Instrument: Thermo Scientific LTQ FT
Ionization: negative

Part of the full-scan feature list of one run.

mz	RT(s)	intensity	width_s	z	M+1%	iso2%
797.149	1271	2.2e3	9	-	-	-
389.182	1274	1.1e4	16	1	20	-
497.171	1274	4.2e3	14	-	-	-
1145.623	1274	1.9e3	39	-	-	-
629.119	1278	8.7e3	16	1	24	56
491.178	1278	8.2e3	18	1	22	-
736.277	1278	6.0e3	18	1	39	-
517.125	1278	3.9e3	14	-	-	-
758.260	1278	2.4e3	23	-	-	-
559.165	1278	2.0e3	13	-	-	-
607.137	1280	1.5e4	18	1	33	59
775.341	1280	7.3e3	11	1	35	-
423.144	1280	5.9e3	18	1	25	25
523.142	1280	5.7e3	16	-	-	-
433.209	1280	4.0e3	16	-	-	-
445.125	1280	3.5e3	16	-	-	-
797.324	1280	3.0e3	11	-	-	-
585.112	1280	2.1e3	14	-	-	-
469.194	1283	2.2e3	14	-	-	-
371.099	1285	3.5e3	20	-	-	-
553.215	1285	1.8e3	18	-	-	-
341.088	1287	6.7e3	16	1	18	-
207.060	1287	4.0e3	668	-	-	-
162.954	1287	4.0e3	495	-	-	-
387.130	1287	2.4e3	19	-	-	-
653.195	1292	2.4e3	14	-	-	-
540.134	1297	2.1e3	30	-	-	-
174.956	1297	1.8e3	60	-	-	-
472.147	1299	8.5e3	32	1	21	-
366.177	1299	1.9e3	16	-	-	-
222.956	1301	4.7e3	653	-	-	-
274.166	1301	4.2e3	19	-	-	-
403.161	1301	3.4e3	16	-	-	-
433.172	1301	1.8e3	21	-	-	-
637.198	1304	5.0e3	14	1	28	-
743.176	1304	2.9e3	14	-	-	-
745.172	1304	2.5e3	14	-	-	-
361.151	1304	2.4e3	14	-	-	-
385.187	1304	2.3e3	23	-	-	-
523.205	1306	2.2e3	14	-	-	-
559.182	1306	2.1e3	16	-	-	-
609.152	1308	4.7e3	32	1	40	-
179.056	1308	2.8e3	269	-	-	-
775.379	1308	2.1e3	18	-	-	-
629.139	1310	2.5e3	16	-	-	-
421.164	1313	1.4e4	20	1	20	35
673.146	1313	8.9e3	20	1	29	60
465.114	1313	3.1e3	18	-	-	-
489.152	1313	3.1e3	20	-	-	-
467.112	1313	2.8e3	18	-	-	-
242.944	1313	2.7e3	142	-	-	-
734.299	1315	1.1e4	20	1	39	-
817.390	1315	9.1e3	13	1	37	-
567.169	1315	8.5e3	20	1	25	-
561.152	1315	5.5e3	20	-	-	-
431.182	1315	3.0e3	14	-	-	-
741.133	1315	2.6e3	20	-	-	-
427.183	1315	2.3e3	18	-	-	-
663.116	1315	2.1e3	11	-	-	-
475.220	1315	2.0e3	20	-	-	-
180.973	1315	2.0e3	87	-	-	-
802.287	1315	1.9e3	16	1	47	-
515.154	1315	1.8e3	18	-	-	-
329.088	1319	1.5e4	21	1	16	-
450.235	1319	5.3e3	12	-	-	-
503.053	1319	3.4e3	18	-	-	-
397.076	1319	3.1e3	16	-	-	-
505.050	1319	2.3e3	16	-	-	-
377.182	1322	3.8e3	16	-	-	-
174.956	1322	1.9e3	30	-	-	-
435.188	1324	2.6e3	19	-	-	-
363.166	1327	5.0e3	16	-	-	-
457.170	1327	4.8e3	16	1	23	-
497.171	1327	2.4e3	16	-	-	-
335.135	1327	2.3e3	12	-	-	-
611.149	1327	2.1e3	21	-	-	-
631.135	1327	1.9e3	16	-	-	-
526.150	1327	1.9e3	14	-	-	-
567.195	1327	1.8e3	23	-	-	-
536.178	1329	1.9e4	12	1	32	-
490.173	1329	9.1e3	12	1	44	-
604.166	1329	4.8e3	14	-	-	-
710.143	1329	4.8e3	12	1	33	67
384.080	1329	2.7e3	472	1	21	-
391.198	1329	2.3e3	16	-	-	-
419.118	1329	2.1e3	19	-	-	-
546.049	1329	1.9e3	28	-	-	-
351.130	1331	1.5e4	21	1	15	-
529.193	1331	2.9e3	16	-	-	-
497.187	1331	2.2e3	9	-	-	-
345.101	1331	1.9e3	19	-	-	-
571.101	1331	1.8e3	16	-	-	-
219.966	1333	3.8e3	157	-	-	-
633.241	1333	3.1e3	16	-	-	-
704.215	1336	5.9e3	18	1	40	-
485.062	1336	3.1e3	16	-	-	-
393.078	1336	2.0e3	16	-	-	-
575.074	1338	1.6e4	18	1	26	61
469.097	1338	1.5e4	14	1	19	-
423.091	1338	9.1e3	18	1	22	-
